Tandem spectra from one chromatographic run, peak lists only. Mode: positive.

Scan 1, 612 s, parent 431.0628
92.059 (8.9)
108.085 (9.2)
109.101 (27.5)
110.104 (10.2)
158.967 (9.4)
226.953 (100.0)
285.267 (8.7)
295.937 (8.7)
345.244 (9.6)
362.924 (11.5)
389.335 (8.7)
391.277 (52.0)
392.287 (31.8)
393.375 (17.7)
417.261 (8.3)
429.165 (9.2)
429.242 (14.1)
429.318 (13.6)

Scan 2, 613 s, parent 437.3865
90.976 (82.5)
174.986 (84.1)
184.887 (100.0)
185.884 (63.5)
220.213 (58.8)
249.112 (60.3)
252.879 (58.8)
281.171 (68.2)
303.900 (57.1)
327.860 (65.1)
348.357 (82.5)
369.199 (60.3)
371.159 (61.9)
372.975 (98.4)
383.320 (57.1)
435.292 (68.2)

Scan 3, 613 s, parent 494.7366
158.966 (23.3)
161.133 (16.7)
226.952 (100.0)
242.279 (25.2)
243.126 (19.7)
269.188 (15.1)
270.309 (24.3)
276.210 (15.4)
312.324 (24.9)
339.190 (19.7)
350.343 (15.7)
375.188 (15.1)
461.032 (16.7)
471.785 (15.4)
489.816 (23.0)
492.261 (15.4)
492.552 (21.3)
492.808 (17.4)

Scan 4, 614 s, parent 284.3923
105.937 (80.0)
115.960 (100.0)
133.090 (72.8)
155.072 (69.1)
157.015 (87.3)
200.182 (67.3)
238.000 (92.7)
239.143 (81.8)
247.172 (78.2)
249.257 (65.5)
253.129 (76.4)
269.097 (87.3)
282.287 (81.8)

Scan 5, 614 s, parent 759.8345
102.966 (7.6)
158.962 (5.9)
226.951 (14.8)
265.964 (6.3)
269.972 (7.1)
288.837 (7.5)
329.076 (6.4)
331.162 (7.1)
391.282 (100.0)
392.287 (11.1)
393.290 (9.2)
420.885 (6.0)
427.274 (6.4)
430.909 (6.7)
487.109 (5.9)
522.413 (6.7)
706.434 (6.3)
744.489 (11.1)

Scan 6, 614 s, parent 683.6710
133.084 (48.8)
201.031 (46.6)
226.947 (100.0)
227.124 (51.2)
229.145 (48.8)
259.116 (47.7)
329.192 (45.5)
330.247 (50.0)
389.132 (51.2)
462.233 (45.5)
484.736 (48.8)
498.895 (47.7)
531.287 (52.3)
599.335 (58.0)
625.803 (45.5)
680.492 (62.5)
681.424 (71.6)
681.876 (54.5)

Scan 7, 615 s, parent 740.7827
158.111 (7.6)
199.024 (6.3)
226.954 (10.4)
266.960 (5.8)
294.949 (5.7)
356.252 (5.5)
430.906 (7.1)
441.322 (5.7)
457.842 (5.6)
564.495 (100.0)
565.497 (28.8)
566.506 (7.5)
578.477 (5.8)
595.478 (6.1)
606.508 (7.3)
699.434 (5.7)
738.455 (5.6)
738.642 (7.2)

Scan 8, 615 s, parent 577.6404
129.084 (30.4)
137.134 (36.5)
158.967 (35.9)
173.081 (37.9)
175.959 (35.2)
196.127 (34.5)
221.038 (34.5)
226.947 (33.8)
291.189 (100.0)
295.198 (40.7)
306.902 (32.4)
309.209 (33.8)
309.238 (60.7)
372.960 (35.2)
395.152 (32.4)
532.539 (31.0)
575.371 (41.4)
575.440 (57.2)

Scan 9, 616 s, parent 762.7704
160.984 (52.2)
161.995 (64.4)
197.978 (50.0)
200.960 (51.1)
216.925 (100.0)
310.936 (50.0)
320.268 (58.9)
346.277 (57.8)
362.928 (51.1)
427.147 (55.5)
446.282 (50.0)
463.830 (51.1)
472.894 (74.4)
475.385 (54.4)
522.609 (53.3)
607.512 (50.0)
675.536 (51.1)
744.499 (52.2)

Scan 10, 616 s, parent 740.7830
226.950 (11.8)
273.099 (4.4)
301.217 (5.0)
310.276 (5.3)
336.921 (4.8)
357.325 (4.7)
380.310 (4.4)
469.931 (4.4)
517.217 (4.4)
555.381 (5.9)
564.495 (100.0)
565.504 (33.9)
566.499 (11.0)
567.497 (5.0)
606.516 (6.7)
722.503 (5.8)
737.446 (5.7)
738.612 (5.6)

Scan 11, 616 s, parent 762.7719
104.992 (69.4)
160.986 (38.8)
221.005 (35.8)
226.956 (45.5)
300.219 (35.1)
320.249 (67.9)
365.104 (35.8)
509.293 (36.6)
522.593 (63.5)
564.489 (42.6)
597.590 (38.1)
675.518 (35.1)
697.484 (36.6)
703.513 (49.3)
744.500 (100.0)
758.812 (36.6)
759.495 (70.2)
760.503 (37.3)

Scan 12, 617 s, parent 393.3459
123.112 (50.6)
138.839 (50.6)
149.023 (100.0)
158.960 (44.1)
167.043 (79.6)
181.100 (46.2)
195.205 (60.2)
226.953 (50.6)
255.934 (40.9)
287.144 (47.3)
324.328 (40.9)
329.252 (59.2)
346.802 (45.2)
355.155 (44.1)
391.146 (58.1)
391.209 (41.9)
391.286 (71.0)
391.358 (49.5)

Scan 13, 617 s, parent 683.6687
173.072 (50.0)
174.074 (46.5)
226.950 (100.0)
248.208 (60.5)
283.266 (67.5)
311.292 (48.8)
312.298 (57.0)
380.920 (51.2)
388.208 (65.1)
388.843 (51.2)
406.864 (58.2)
457.861 (47.7)
482.900 (51.2)
494.348 (47.7)
522.597 (46.5)
532.354 (47.7)
537.918 (52.3)
681.418 (83.7)

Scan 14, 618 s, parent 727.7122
191.929 (42.1)
226.951 (77.6)
236.151 (42.1)
252.874 (54.2)
259.078 (50.5)
320.871 (60.7)
372.162 (43.9)
388.230 (51.4)
396.305 (48.6)
456.840 (43.0)
487.294 (43.0)
497.279 (43.0)
512.223 (47.7)
524.362 (42.1)
595.858 (47.7)
660.807 (57.0)
685.433 (79.4)
686.445 (100.0)

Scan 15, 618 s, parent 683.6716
158.967 (41.0)
184.105 (43.6)
226.950 (100.0)
297.316 (35.9)
309.893 (39.3)
310.310 (38.4)
315.222 (41.0)
362.928 (37.6)
412.828 (35.9)
477.331 (39.3)
478.950 (40.2)
492.190 (37.6)
494.453 (38.4)
522.586 (57.2)
528.265 (41.9)
669.860 (41.0)
679.711 (36.7)
681.438 (49.6)

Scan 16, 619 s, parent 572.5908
175.112 (18.5)
217.149 (19.5)
235.140 (19.5)
248.129 (63.3)
266.140 (27.3)
288.112 (19.2)
306.894 (19.5)
348.140 (31.0)
400.248 (25.9)
401.242 (23.6)
430.948 (18.2)
460.269 (34.7)
476.659 (19.5)
512.367 (32.0)
523.484 (18.5)
530.533 (31.0)
535.295 (20.5)
569.312 (100.0)

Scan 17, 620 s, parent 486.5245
141.057 (90.9)
158.970 (85.4)
195.213 (92.7)
209.121 (80.0)
217.082 (80.0)
227.947 (85.4)
242.281 (100.0)
243.115 (80.0)
360.144 (80.0)
374.252 (92.7)
375.244 (81.8)
395.237 (85.4)
416.983 (83.6)
431.213 (83.6)
431.866 (92.7)
441.328 (83.6)
447.331 (83.6)
449.757 (89.1)

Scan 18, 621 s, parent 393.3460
116.048 (40.2)
123.941 (51.4)
141.172 (42.1)
149.023 (42.1)
150.031 (52.4)
158.103 (40.2)
226.948 (38.3)
229.075 (36.5)
252.878 (42.1)
260.137 (39.2)
350.282 (37.4)
351.258 (34.6)
370.748 (34.6)
391.197 (100.0)
391.252 (32.7)
391.279 (48.6)
391.362 (33.6)

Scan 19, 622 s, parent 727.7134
129.994 (80.0)
158.968 (51.2)
184.114 (55.0)
197.972 (51.2)
232.096 (55.0)
252.884 (55.0)
260.230 (53.8)
265.965 (52.5)
440.217 (58.8)
483.237 (65.0)
508.296 (57.5)
520.511 (56.2)
588.403 (53.8)
592.815 (75.0)
663.399 (53.8)
685.431 (95.0)
687.458 (100.0)
725.518 (55.0)

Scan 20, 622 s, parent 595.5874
133.111 (49.5)
186.891 (48.5)
199.102 (53.5)
201.100 (50.5)
226.956 (100.0)
246.115 (49.5)
252.878 (47.5)
256.963 (48.5)
265.929 (48.5)
265.965 (46.5)
326.308 (44.5)
352.871 (57.6)
357.261 (47.5)
388.855 (60.6)
456.846 (64.7)
485.790 (52.5)
525.295 (87.9)
579.499 (60.6)

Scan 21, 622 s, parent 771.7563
158.964 (44.9)
226.952 (100.0)
265.968 (19.1)
362.936 (22.9)
430.917 (25.3)
473.108 (12.2)
498.898 (26.3)
499.909 (12.2)
500.819 (12.2)
501.331 (12.5)
566.893 (41.5)
576.953 (14.1)
634.873 (18.9)
656.427 (13.3)
702.380 (12.2)
702.871 (17.8)
707.891 (14.6)
769.465 (12.2)

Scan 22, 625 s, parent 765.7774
158.965 (23.3)
226.950 (100.0)
247.202 (23.3)
278.212 (20.8)
305.107 (22.5)
325.077 (20.0)
362.927 (24.1)
420.909 (20.0)
430.915 (24.5)
497.313 (28.6)
498.897 (26.1)
509.270 (36.7)
511.275 (24.5)
560.918 (22.5)
566.874 (26.9)
634.869 (24.9)
762.656 (34.7)
763.523 (25.7)

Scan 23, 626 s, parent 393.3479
153.070 (64.9)
158.962 (64.9)
226.957 (87.7)
257.071 (73.7)
265.861 (70.2)
275.108 (82.5)
306.906 (77.2)
318.158 (64.9)
325.062 (66.7)
346.327 (63.2)
356.438 (100.0)
373.235 (66.7)
376.227 (68.4)
390.949 (93.0)
391.193 (64.9)
391.229 (56.1)
391.275 (79.0)

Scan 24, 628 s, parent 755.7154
170.034 (3.0)
226.954 (3.9)
325.215 (3.0)
437.166 (3.3)
445.110 (4.1)
563.470 (3.4)
654.313 (4.5)
694.342 (3.3)
694.384 (3.1)
695.352 (8.3)
696.338 (5.7)
697.337 (4.1)
697.371 (5.7)
710.381 (14.3)
711.380 (100.0)
712.386 (46.8)
713.390 (14.9)
714.391 (6.8)

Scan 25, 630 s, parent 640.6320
140.108 (47.0)
172.118 (44.1)
216.982 (43.1)
221.110 (55.9)
226.052 (50.0)
226.951 (74.5)
237.113 (44.1)
283.262 (100.0)
371.174 (52.9)
394.216 (53.9)
475.272 (51.0)
553.248 (43.1)
566.178 (43.1)
569.318 (72.5)
595.479 (46.1)
604.877 (47.0)
611.929 (51.0)
638.546 (51.0)

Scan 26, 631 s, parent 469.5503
98.919 (34.1)
116.047 (51.5)
156.200 (40.2)
172.115 (41.7)
180.885 (38.6)
181.126 (34.9)
226.956 (37.1)
336.927 (34.9)
427.143 (34.9)
427.280 (67.4)
428.288 (59.1)
466.519 (63.6)
467.207 (43.9)
467.258 (65.2)
467.320 (100.0)
467.352 (59.9)
467.523 (34.1)
467.536 (34.9)

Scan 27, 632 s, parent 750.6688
226.950 (3.0)
693.349 (5.1)
695.340 (3.0)
696.353 (2.1)
709.380 (100.0)
710.383 (50.6)
711.381 (55.6)
712.381 (16.0)
713.382 (5.8)

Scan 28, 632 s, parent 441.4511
107.047 (84.5)
144.997 (72.4)
164.103 (100.0)
184.110 (84.5)
259.011 (65.5)
275.104 (86.2)
291.142 (77.6)
303.894 (69.0)
304.967 (82.8)
306.899 (93.1)
315.119 (72.4)
315.167 (70.7)
325.287 (65.5)
390.212 (96.5)
407.215 (86.2)
438.245 (70.7)
439.241 (75.9)
439.278 (98.3)

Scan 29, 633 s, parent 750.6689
693.345 (4.9)
695.355 (2.6)
709.380 (100.0)
710.383 (38.3)
711.381 (43.4)
712.382 (18.6)
713.386 (2.8)

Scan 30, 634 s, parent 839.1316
113.967 (12.0)
158.965 (28.8)
160.978 (12.9)
226.952 (100.0)
294.938 (18.4)
362.924 (16.6)
368.907 (12.7)
424.489 (12.9)
430.910 (35.9)
437.199 (14.1)
441.291 (17.3)
456.834 (12.7)
566.893 (20.0)
634.881 (16.8)
702.864 (28.1)
770.483 (13.4)
770.859 (27.4)
837.574 (16.4)

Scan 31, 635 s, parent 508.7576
129.985 (19.9)
158.962 (21.0)
185.049 (24.4)
226.954 (21.0)
238.920 (24.4)
266.952 (22.2)
271.319 (17.3)
306.892 (31.9)
312.322 (17.3)
373.319 (17.3)
374.932 (16.5)
441.297 (100.0)
442.304 (25.5)
453.787 (22.2)
471.108 (18.4)
482.834 (17.7)
506.400 (20.7)
507.013 (18.8)

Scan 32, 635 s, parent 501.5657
158.965 (16.9)
181.091 (8.1)
184.890 (13.1)
185.891 (11.0)
226.952 (100.0)
249.109 (8.6)
259.088 (8.6)
287.148 (8.3)
362.926 (21.2)
435.258 (8.4)
437.230 (18.4)
453.320 (8.3)
456.837 (10.5)
483.472 (8.8)
498.518 (10.5)
499.348 (9.8)
499.378 (8.6)
499.527 (14.1)

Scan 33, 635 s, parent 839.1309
158.965 (22.4)
174.139 (11.7)
226.952 (100.0)
294.933 (16.7)
309.893 (11.5)
362.933 (27.0)
429.318 (11.3)
431.911 (13.3)
498.895 (20.9)
503.918 (13.7)
540.361 (11.5)
566.879 (30.2)
568.439 (14.1)
634.870 (18.9)
702.870 (22.0)
771.486 (12.2)
772.485 (17.0)
837.564 (14.1)

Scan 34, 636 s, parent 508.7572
158.970 (37.9)
165.086 (39.3)
227.953 (45.0)
255.273 (32.9)
256.296 (35.0)
284.297 (50.7)
287.147 (36.4)
294.142 (32.9)
306.895 (33.6)
308.897 (39.3)
330.853 (35.0)
365.161 (36.4)
371.435 (31.4)
375.194 (37.1)
441.301 (100.0)
505.336 (35.0)
505.734 (35.7)
506.334 (35.7)

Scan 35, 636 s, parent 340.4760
135.002 (81.3)
172.171 (83.0)
211.002 (81.3)
253.293 (79.7)
270.983 (100.0)
297.262 (69.5)
298.313 (66.1)
338.149 (61.0)
338.213 (66.1)
338.253 (69.5)
338.346 (64.4)

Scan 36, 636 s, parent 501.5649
109.095 (14.9)
158.965 (46.0)
159.968 (13.1)
182.896 (13.1)
184.890 (13.4)
187.068 (13.7)
226.952 (100.0)
227.951 (20.7)
228.955 (13.1)
276.165 (17.1)
285.185 (17.1)
312.335 (25.9)
362.927 (34.8)
437.231 (25.0)
442.296 (13.1)
457.274 (16.2)
469.299 (13.4)
485.338 (14.3)

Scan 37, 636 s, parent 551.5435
129.987 (51.1)
174.939 (52.3)
188.063 (53.4)
217.068 (52.3)
282.959 (51.1)
326.981 (51.1)
417.914 (61.4)
418.879 (55.7)
465.251 (86.4)
472.862 (50.0)
485.291 (100.0)
508.547 (65.9)
526.238 (55.7)
548.619 (93.2)
548.859 (51.1)
549.339 (51.1)
549.400 (71.6)
549.624 (56.8)

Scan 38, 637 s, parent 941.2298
226.952 (10.4)
247.203 (3.9)
265.965 (4.4)
385.160 (4.3)
430.920 (6.5)
442.872 (4.0)
502.406 (4.5)
520.574 (4.0)
521.388 (4.2)
522.595 (100.0)
523.380 (4.1)
523.602 (31.4)
524.605 (10.2)
544.231 (4.2)
676.025 (4.4)
734.802 (4.6)
890.576 (3.9)
895.375 (4.2)

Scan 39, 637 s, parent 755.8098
158.964 (3.8)
226.951 (4.1)
281.067 (2.6)
353.083 (2.7)
379.942 (3.1)
578.513 (11.4)
579.509 (4.2)
619.435 (2.8)
695.346 (7.0)
696.349 (6.5)
710.381 (8.1)
711.378 (100.0)
712.383 (66.1)
713.385 (15.5)
714.390 (9.6)
751.895 (2.4)
752.415 (3.5)
753.408 (3.3)

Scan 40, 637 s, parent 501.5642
148.987 (12.6)
158.965 (12.6)
226.952 (100.0)
227.950 (16.2)
265.966 (12.4)
312.341 (13.3)
362.927 (19.3)
376.250 (13.1)
386.866 (12.9)
388.851 (12.9)
396.236 (13.3)
411.272 (12.4)
464.292 (12.6)
468.796 (14.1)
498.528 (12.4)
498.770 (12.9)
499.529 (20.2)
499.811 (13.1)

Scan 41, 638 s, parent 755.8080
156.985 (2.4)
226.952 (3.3)
336.925 (2.9)
431.954 (2.5)
488.880 (3.5)
578.513 (4.4)
579.515 (3.7)
655.319 (5.1)
695.343 (5.9)
696.357 (3.2)
702.868 (2.5)
710.385 (10.8)
711.381 (100.0)
712.384 (59.6)
713.388 (19.7)
714.385 (3.0)
714.418 (2.4)
751.450 (3.3)

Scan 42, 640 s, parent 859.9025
226.950 (4.5)
265.961 (2.5)
315.157 (5.8)
430.916 (2.7)
441.299 (100.0)
441.990 (2.1)
442.300 (25.9)
443.304 (5.5)
482.337 (2.4)
857.475 (2.8)

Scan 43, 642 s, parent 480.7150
143.023 (4.0)
149.092 (3.4)
189.017 (3.7)
189.107 (4.4)
224.021 (4.4)
255.045 (3.6)
278.071 (5.5)
279.087 (5.2)
289.703 (4.8)
315.157 (4.1)
344.177 (3.6)
441.234 (4.0)
441.299 (100.0)
442.304 (24.6)
443.308 (3.5)
444.819 (4.3)
477.944 (3.6)
478.325 (3.5)

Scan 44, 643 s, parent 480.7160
189.088 (3.4)
197.976 (3.7)
220.122 (3.9)
228.273 (3.4)
232.137 (4.2)
283.187 (3.9)
305.070 (3.9)
315.161 (9.0)
363.260 (3.3)
429.222 (3.9)
441.299 (100.0)
442.305 (21.0)
446.280 (3.8)
477.298 (5.7)
478.044 (3.7)
478.237 (3.4)
478.287 (7.3)
479.114 (3.3)

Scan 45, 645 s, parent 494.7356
121.079 (42.0)
156.990 (44.5)
158.966 (76.5)
165.092 (42.9)
226.950 (100.0)
242.279 (37.8)
271.127 (51.3)
284.293 (42.9)
329.137 (37.8)
353.279 (86.6)
362.929 (45.4)
425.134 (37.8)
427.307 (41.2)
447.773 (40.3)
455.310 (37.8)
455.346 (37.8)
491.187 (40.3)
492.207 (37.8)

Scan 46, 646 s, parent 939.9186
148.141 (3.2)
226.950 (12.9)
281.248 (3.3)
416.185 (4.6)
441.310 (3.2)
442.309 (5.4)
447.921 (3.8)
503.032 (4.4)
522.598 (100.0)
523.601 (32.2)
524.605 (8.7)
562.283 (3.5)
583.359 (4.0)
661.408 (3.5)
662.423 (3.7)
736.904 (3.4)
770.856 (4.1)
870.488 (3.3)

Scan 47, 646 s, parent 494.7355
135.079 (19.5)
165.089 (19.9)
171.063 (21.6)
172.033 (21.6)
226.951 (100.0)
227.127 (20.3)
271.163 (23.2)
294.940 (20.7)
362.926 (23.2)
392.865 (27.4)
433.229 (24.5)
438.196 (19.9)
451.376 (19.1)
455.314 (57.3)
457.378 (20.7)
489.795 (19.1)
492.794 (31.5)
493.221 (19.9)

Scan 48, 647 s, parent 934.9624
158.964 (14.2)
219.173 (16.0)
226.952 (21.0)
242.930 (10.8)
306.897 (10.1)
415.180 (9.4)
441.303 (9.5)
456.852 (9.5)
519.577 (9.2)
522.076 (9.7)
522.599 (100.0)
523.204 (8.8)
523.605 (17.8)
634.876 (12.8)
678.321 (10.4)
687.488 (10.3)
731.429 (9.9)
778.575 (8.8)

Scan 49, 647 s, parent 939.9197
226.952 (16.5)
263.974 (3.9)
299.204 (3.6)
362.926 (5.2)
430.906 (3.8)
478.122 (4.0)
494.577 (3.5)
521.581 (4.3)
522.597 (100.0)
523.601 (49.2)
524.608 (14.5)
525.380 (5.2)
527.276 (3.6)
564.351 (3.7)
661.396 (4.1)
807.587 (4.9)
937.581 (5.1)
937.600 (4.1)

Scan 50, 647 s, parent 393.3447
123.116 (47.6)
123.939 (56.1)
125.834 (53.6)
149.023 (100.0)
158.962 (89.0)
226.950 (54.9)
227.957 (54.9)
286.158 (54.9)
291.124 (45.1)
313.668 (57.3)
325.056 (50.0)
327.803 (51.2)
337.134 (48.8)
347.303 (43.9)
350.261 (43.9)
385.912 (47.6)
391.190 (37.8)
391.257 (56.1)

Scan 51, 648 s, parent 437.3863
129.988 (57.6)
133.907 (68.5)
165.015 (63.0)
185.890 (57.6)
235.135 (83.6)
252.879 (67.2)
300.973 (58.9)
310.354 (50.7)
315.157 (47.9)
320.863 (100.0)
371.167 (64.4)
394.306 (58.9)
434.294 (68.5)
434.725 (75.4)
435.190 (57.6)
435.477 (47.9)

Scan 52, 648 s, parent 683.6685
134.022 (58.5)
135.049 (75.6)
150.046 (68.3)
158.966 (67.1)
184.125 (68.3)
184.896 (62.2)
207.033 (67.1)
226.954 (59.8)
265.966 (58.5)
271.081 (100.0)
311.299 (60.9)
325.074 (58.5)
477.156 (60.9)
497.318 (63.4)
557.763 (60.9)
614.347 (85.3)
680.423 (63.4)
681.411 (82.9)

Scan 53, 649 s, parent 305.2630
138.079 (71.8)
202.857 (50.0)
239.152 (46.1)
249.187 (51.3)
260.144 (48.7)
303.106 (93.6)
303.152 (100.0)

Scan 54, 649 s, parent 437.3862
135.112 (62.6)
179.111 (70.7)
193.912 (93.3)
214.257 (53.3)
233.983 (54.7)
235.941 (54.7)
242.280 (58.6)
243.283 (72.0)
255.140 (57.3)
310.175 (64.0)
315.157 (81.3)
320.864 (100.0)
321.868 (64.0)
372.164 (56.0)
417.785 (54.7)
431.483 (56.0)
434.286 (89.3)
435.296 (72.0)

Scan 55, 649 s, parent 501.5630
158.965 (20.0)
159.971 (7.9)
184.891 (9.1)
226.953 (100.0)
233.171 (7.6)
294.935 (9.4)
317.169 (13.4)
319.233 (7.3)
320.861 (10.4)
320.894 (7.2)
362.929 (10.2)
362.936 (8.4)
362.982 (7.3)
379.334 (7.5)
430.912 (11.1)
437.243 (11.6)
449.235 (7.8)
457.275 (10.7)

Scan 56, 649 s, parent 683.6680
141.166 (37.7)
158.978 (37.7)
169.091 (45.4)
226.751 (44.6)
226.950 (36.9)
265.962 (38.5)
297.269 (39.2)
315.227 (43.1)
376.993 (35.4)
399.148 (40.0)
437.226 (40.8)
437.292 (36.1)
512.527 (36.9)
569.856 (38.5)
611.465 (40.8)
613.342 (100.0)
617.368 (37.7)
617.442 (37.7)

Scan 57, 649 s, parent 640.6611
137.106 (37.4)
158.960 (38.2)
248.992 (38.2)
283.266 (100.0)
284.261 (40.0)
300.965 (46.1)
308.894 (38.2)
311.294 (40.9)
371.178 (52.1)
430.914 (40.0)
432.848 (40.0)
569.307 (88.7)
573.858 (42.6)
597.363 (40.9)
637.286 (55.6)
637.453 (54.8)
637.959 (40.0)
638.401 (55.6)

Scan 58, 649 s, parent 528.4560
133.086 (17.9)
139.145 (17.9)
140.149 (19.4)
226.952 (30.4)
256.961 (18.6)
271.307 (19.4)
305.167 (19.8)
405.225 (22.4)
445.779 (21.7)
457.283 (17.5)
480.505 (19.8)
491.372 (20.5)
525.286 (100.0)
525.612 (31.2)
525.874 (20.5)
526.286 (56.3)
526.354 (17.5)
526.833 (21.7)

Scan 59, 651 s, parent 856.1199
159.116 (3.8)
226.952 (16.3)
243.941 (10.0)
300.162 (3.7)
337.846 (5.8)
362.928 (5.2)
438.503 (16.0)
439.510 (9.4)
441.299 (100.0)
442.302 (31.5)
452.264 (4.1)
498.901 (4.6)
583.876 (4.0)
587.233 (3.9)
651.906 (3.8)
853.469 (4.3)
853.570 (4.0)
853.626 (7.1)

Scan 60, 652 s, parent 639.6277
81.877 (23.4)
115.109 (24.7)
143.090 (22.5)
214.150 (39.2)
226.953 (100.0)
227.966 (25.6)
229.031 (26.0)
265.968 (26.9)
283.265 (48.5)
309.240 (30.4)
331.118 (27.8)
507.129 (28.2)
513.264 (25.6)
603.917 (23.8)
604.886 (22.5)
631.929 (27.3)
637.359 (23.8)
637.428 (22.5)

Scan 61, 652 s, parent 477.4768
136.011 (75.0)
149.019 (53.8)
155.022 (73.7)
172.109 (61.2)
207.219 (76.3)
226.958 (71.2)
231.207 (53.8)
256.273 (65.0)
270.980 (61.2)
299.163 (63.8)
307.211 (81.2)
343.218 (66.3)
371.235 (71.2)
412.790 (57.5)
441.259 (62.5)
441.299 (100.0)
443.381 (55.0)
459.272 (78.8)

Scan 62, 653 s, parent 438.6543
228.014 (41.8)
236.140 (45.1)
242.283 (41.8)
249.018 (41.0)
276.179 (49.2)
288.137 (41.0)
291.956 (36.9)
306.909 (44.3)
315.107 (40.2)
315.155 (39.4)
316.097 (44.3)
320.876 (41.8)
371.109 (47.6)
371.164 (100.0)
372.971 (36.9)
401.054 (37.7)
402.282 (43.5)
435.148 (37.7)

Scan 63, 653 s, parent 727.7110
172.116 (44.7)
226.952 (81.6)
227.963 (51.5)
307.226 (50.5)
320.866 (68.0)
321.040 (44.7)
387.253 (48.5)
463.247 (43.7)
483.317 (49.5)
584.882 (50.5)
592.811 (67.0)
657.351 (48.5)
657.490 (42.7)
678.911 (42.7)
685.430 (100.0)
710.362 (47.6)
725.359 (89.3)
725.406 (60.2)

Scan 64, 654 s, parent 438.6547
128.953 (30.1)
181.156 (28.3)
198.954 (31.3)
214.252 (53.0)
232.985 (57.2)
238.900 (27.7)
270.319 (26.5)
274.192 (27.1)
300.962 (28.9)
302.216 (29.5)
315.155 (35.5)
333.167 (28.9)
371.168 (100.0)
371.826 (40.4)
372.172 (34.3)
373.090 (29.5)
378.153 (26.5)
436.922 (30.1)

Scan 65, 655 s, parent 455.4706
175.017 (83.8)
176.022 (85.5)
179.100 (75.8)
185.887 (79.0)
207.949 (88.7)
225.040 (71.0)
239.155 (85.5)
282.946 (77.4)
314.387 (72.6)
317.889 (66.1)
381.818 (75.8)
386.466 (79.0)
386.905 (67.7)
415.320 (74.2)
452.827 (100.0)
453.227 (88.7)
453.281 (83.8)
453.339 (96.7)

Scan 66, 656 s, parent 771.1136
130.074 (10.5)
158.968 (16.8)
226.953 (100.0)
227.963 (15.0)
228.962 (9.8)
339.286 (9.8)
363.934 (15.4)
417.014 (10.2)
430.914 (29.3)
431.910 (14.1)
441.305 (11.5)
498.898 (43.2)
508.554 (10.2)
566.888 (19.7)
603.365 (10.0)
745.186 (13.3)
767.520 (16.6)
769.416 (15.2)

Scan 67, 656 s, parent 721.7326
158.963 (30.8)
226.951 (100.0)
296.999 (33.1)
298.108 (29.1)
310.915 (31.4)
339.051 (27.9)
390.931 (34.9)
430.914 (83.7)
467.262 (49.4)
468.257 (39.0)
495.294 (66.3)
496.286 (30.8)
548.495 (32.0)
597.009 (28.5)
647.409 (30.2)
685.441 (55.8)
718.833 (57.0)
719.816 (50.6)

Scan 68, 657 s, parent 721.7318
147.083 (39.1)
197.160 (34.8)
226.955 (45.7)
286.286 (34.1)
361.057 (34.8)
362.927 (67.4)
420.389 (32.6)
467.266 (63.0)
472.908 (34.1)
480.981 (33.3)
495.294 (100.0)
514.906 (35.5)
548.505 (70.3)
655.494 (35.5)
685.437 (75.4)
702.453 (47.1)
718.814 (82.6)
719.814 (63.0)

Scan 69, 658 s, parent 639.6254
214.127 (56.5)
227.957 (52.9)
237.148 (71.8)
265.162 (55.3)
283.264 (98.8)
311.296 (81.2)
362.859 (60.0)
364.775 (58.8)
388.853 (51.8)
398.279 (58.8)
409.358 (60.0)
421.361 (56.5)
437.186 (60.0)
510.243 (58.8)
531.297 (51.8)
570.316 (80.0)
637.401 (100.0)
637.670 (52.9)

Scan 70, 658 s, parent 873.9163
158.964 (14.5)
226.953 (13.2)
265.968 (10.9)
301.116 (9.6)
362.927 (21.3)
430.914 (14.4)
438.502 (11.7)
441.296 (100.0)
442.300 (30.4)
443.302 (8.4)
455.311 (77.1)
456.318 (26.4)
457.365 (14.2)
566.891 (16.2)
673.900 (9.4)
761.505 (9.7)
816.564 (10.2)
833.268 (8.9)

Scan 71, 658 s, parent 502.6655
146.105 (41.7)
165.016 (75.0)
168.074 (40.7)
175.018 (52.8)
184.890 (100.0)
197.979 (40.7)
226.961 (47.2)
241.973 (40.7)
252.871 (68.5)
298.930 (47.2)
317.181 (45.4)
320.880 (50.9)
381.205 (60.2)
411.264 (44.4)
437.238 (69.5)
439.245 (47.2)
441.038 (49.1)
455.338 (45.4)

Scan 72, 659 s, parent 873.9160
226.953 (43.6)
241.049 (8.1)
259.109 (7.9)
267.094 (8.9)
287.065 (8.1)
305.100 (12.4)
323.130 (10.6)
397.192 (8.8)
430.909 (9.8)
438.503 (18.5)
441.297 (100.0)
442.297 (22.5)
455.314 (59.3)
456.315 (21.2)
457.317 (11.9)
816.566 (8.3)
830.353 (8.3)
832.279 (13.1)

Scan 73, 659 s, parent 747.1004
693.346 (6.4)
694.352 (2.3)
709.381 (100.0)
710.384 (40.7)
711.381 (20.0)

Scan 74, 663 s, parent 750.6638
693.349 (3.0)
695.348 (2.4)
709.380 (100.0)
710.384 (37.2)
711.380 (49.8)
712.383 (18.7)
713.384 (3.8)

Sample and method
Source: Cyanobacteria
Acquired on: maXis
Preparation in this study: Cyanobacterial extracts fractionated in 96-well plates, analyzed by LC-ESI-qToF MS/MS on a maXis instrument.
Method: LC-ESI-qToF MS/MS, maXis
Project: Cyanobacteria
Repository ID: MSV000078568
